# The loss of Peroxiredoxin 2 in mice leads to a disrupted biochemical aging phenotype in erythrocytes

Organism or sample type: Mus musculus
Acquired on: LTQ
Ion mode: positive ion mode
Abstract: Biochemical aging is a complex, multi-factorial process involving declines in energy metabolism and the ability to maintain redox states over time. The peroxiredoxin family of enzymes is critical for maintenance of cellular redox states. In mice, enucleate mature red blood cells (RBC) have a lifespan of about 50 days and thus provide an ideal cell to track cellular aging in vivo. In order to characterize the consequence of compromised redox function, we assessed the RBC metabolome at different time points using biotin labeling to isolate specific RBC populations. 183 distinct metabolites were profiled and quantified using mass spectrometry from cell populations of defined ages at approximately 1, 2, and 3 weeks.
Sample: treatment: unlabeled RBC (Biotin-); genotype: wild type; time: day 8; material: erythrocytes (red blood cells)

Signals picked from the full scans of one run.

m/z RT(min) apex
566.5 6.13 1.2e4
156.1 6.13 1.2e4
962.5 6.13 1.1e4
659.5 6.14 6.3e4
681.9 6.14 3.4e4
233.1 6.14 3.3e4
295.1 6.14 3.2e4
703.4 6.14 3.0e4
647.0 6.14 2.7e4
263.1 6.14 2.5e4
339.1 6.14 1.8e4
922.7 6.14 1.7e4
451.1 6.14 1.4e4
141.2 6.14 1.1e4
825.8 6.14 8.4e4
823.7 6.14 6.1e4
447.4 6.14 5.9e4
752.4 6.14 5.6e4
836.6 6.14 5.3e4
842.2 6.14 5.1e4
428.1 6.14 5.0e4
375.3 6.14 5.0e4
453.3 6.14 4.7e4
527.0 6.14 4.5e4
803.2 6.14 4.2e4
792.3 6.14 3.8e4
898.5 6.14 3.8e4
822.7 6.14 3.7e4
774.4 6.14 3.1e4
416.2 6.14 2.9e4
437.3 6.14 2.7e4
389.3 6.14 2.6e4
214.2 6.14 2.6e4
622.7 6.14 2.5e4
525.5 6.14 2.5e4
317.6 6.14 2.4e4
608.2 6.14 2.2e4
858.9 6.14 2.1e4
461.3 6.14 1.9e4
443.3 6.14 1.8e4
370.4 6.14 1.8e4
924.7 6.14 1.5e4
621.8 6.14 1.5e4
132.2 6.14 1.5e4
613.6 6.14 1.5e4
499.3 6.14 1.3e4
889.4 6.14 1.3e4
692.5 6.14 1.2e4
640.8 6.14 1.2e4
591.2 6.14 1.1e4
801.5 6.15 8.0e4
526.1 6.15 7.0e4
615.5 6.15 6.2e4
637.4 6.15 3.0e4
315.1 6.15 2.6e4
638.1 6.15 2.1e4
321.3 6.15 2.1e4
258.1 6.15 2.0e4
871.7 6.15 2.0e4
316.3 6.15 1.7e4
281.1 6.15 1.7e4
610.1 6.15 1.6e4
864.3 6.15 1.2e4
825.2 6.16 7.8e4
840.3 6.16 5.0e4
432.4 6.16 4.9e4
854.2 6.16 4.8e4
876.6 6.16 4.6e4
526.4 6.16 4.5e4
326.3 6.16 4.0e4
820.8 6.16 3.6e4
429.2 6.16 3.2e4
897.6 6.16 2.4e4
846.4 6.16 2.3e4
481.3 6.16 2.3e4
467.2 6.16 2.2e4
600.3 6.16 2.2e4
883.6 6.16 1.8e4
286.5 6.16 1.7e4
342.4 6.16 1.7e4
366.4 6.16 1.6e4
861.7 6.16 1.6e4
287.2 6.16 1.6e4
278.3 6.17 7.0e4
436.2 6.17 6.4e4
330.0 6.17 5.6e4
400.7 6.17 5.4e4
801.0 6.17 5.1e4
393.2 6.17 4.3e4
482.6 6.17 4.1e4
322.9 6.17 3.6e4
833.4 6.17 3.6e4
301.2 6.17 3.6e4
404.6 6.17 3.5e4
446.2 6.17 3.2e4
718.5 6.17 3.1e4
399.3 6.17 2.9e4
710.7 6.17 2.6e4
380.4 6.17 2.5e4
248.1 6.17 2.5e4
486.2 6.17 2.5e4
731.8 6.17 2.3e4
491.2 6.17 2.2e4
542.3 6.17 2.2e4
368.3 6.17 2.2e4
688.2 6.17 2.2e4
292.1 6.17 2.1e4
569.0 6.17 1.9e4
275.1 6.17 1.6e4
291.1 6.17 1.5e4
460.3 6.17 1.4e4
634.2 6.17 1.3e4
350.1 6.17 1.2e4
652.0 6.17 1.1e4
163.1 6.17 8.6e4
194.2 6.17 8.3e4
835.6 6.17 5.9e4
312.3 6.17 5.4e4
593.5 6.17 5.0e4
506.2 6.17 3.9e4
313.2 6.17 3.9e4
189.0 6.17 3.8e4
753.4 6.17 3.2e4
239.2 6.17 2.6e4
276.0 6.17 2.5e4
902.3 6.17 2.2e4
605.3 6.17 2.2e4
761.3 6.17 1.9e4
780.3 6.17 1.7e4
915.8 6.17 1.7e4
781.6 6.17 1.7e4
614.3 6.17 1.7e4
265.0 6.17 1.6e4
541.2 6.17 1.5e4
571.4 6.18 8.2e4
503.2 6.18 5.4e4
890.2 6.18 4.6e4
875.3 6.18 3.3e4
222.1 6.18 2.9e4
405.3 6.18 2.7e4
733.4 6.18 2.7e4
340.5 6.18 2.5e4
511.3 6.18 2.4e4
778.4 6.18 2.2e4
863.2 6.18 1.8e4
619.5 6.18 1.6e4
872.7 6.18 1.5e4
596.3 6.18 1.4e4
627.7 6.18 1.4e4
401.4 6.19 9.0e4
164.1 6.19 7.9e4
223.0 6.19 5.4e4
890.4 6.19 5.1e4
338.0 6.19 4.6e4
477.4 6.19 3.9e4
495.9 6.19 3.5e4
160.4 6.19 3.2e4
767.4 6.19 3.0e4
449.6 6.19 3.0e4
470.1 6.19 2.7e4
227.0 6.19 2.5e4
221.0 6.19 2.5e4
310.2 6.19 2.5e4
439.2 6.19 2.5e4
556.4 6.19 2.4e4
343.2 6.19 2.4e4
238.2 6.19 2.3e4
548.4 6.19 2.2e4
234.1 6.19 6.9e4
746.4 6.19 6.5e4
831.4 6.19 6.1e4
392.1 6.19 5.9e4
427.2 6.19 4.7e4
776.5 6.19 4.4e4
549.4 6.19 4.2e4
800.5 6.19 3.6e4
774.6 6.19 2.7e4
430.3 6.19 2.4e4
247.1 6.19 2.3e4
249.1 6.19 2.3e4
755.5 6.19 2.3e4
516.8 6.19 2.1e4
314.2 6.19 1.9e4
555.5 6.19 1.8e4
778.8 6.19 1.7e4
341.2 6.19 1.7e4
512.1 6.19 1.4e4
577.4 6.19 1.4e4
137.2 6.19 1.3e4
378.5 6.19 1.2e4
407.5 6.20 8.1e4
527.4 6.20 5.6e4
505.3 6.20 4.8e4
306.2 6.20 4.6e4
510.1 6.20 4.5e4
305.0 6.20 4.3e4
282.8 6.20 3.4e4
235.1 6.20 3.3e4
406.4 6.20 3.2e4
799.6 6.20 2.9e4
